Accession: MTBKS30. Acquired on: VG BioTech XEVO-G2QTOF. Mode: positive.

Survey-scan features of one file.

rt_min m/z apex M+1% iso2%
7.71 494.189 1.4e3 19 -
7.71 514.204 8.6e2 - -
7.71 326.589 4.8e2 - -
7.71 305.572 6.1e2 - -
7.71 552.225 1.3e3 - -
7.71 308.111 8.9e2 - -
7.71 345.600 5.7e2 - -
7.71 305.074 4.8e2 - -
7.72 1059.337 6.1e2 - -
7.72 529.232 5.0e2 - -
7.72 316.095 6.5e2 30 -
7.72 1038.406 5.9e2 - -
7.72 326.086 1.3e3 - -
7.72 556.256 6.5e2 - -
7.72 308.612 6.4e2 35 -
7.72 316.102 8.8e2 - -
7.73 325.584 6.1e2 - -
7.73 1023.432 5.7e2 - -
7.73 304.574 1.2e3 - -
7.73 552.221 1.1e3 - -
7.73 514.214 7.2e2 - -
7.73 324.087 5.1e2 - -
7.74 1049.345 4.9e2 53 44
7.74 514.196 5.0e2 - -
7.74 305.570 7.1e2 - -
7.74 549.136 5.4e2 - -
7.75 494.190 8.4e2 - -
7.76 308.112 6.0e2 - -
7.85 184.984 7.0e2 - -
7.87 318.300 1.0e3 - -
7.87 158.961 5.2e2 - -
7.88 511.208 5.6e2 34 -
7.94 184.986 4.7e2 - -
7.96 184.984 4.9e2 - -
8.04 184.987 6.2e2 - -
8.06 184.985 5.6e2 - -
8.08 281.248 4.6e2 - -
8.11 184.985 5.3e2 - -
8.21 158.961 5.1e2 - -
8.31 90.505 5.6e2 - -
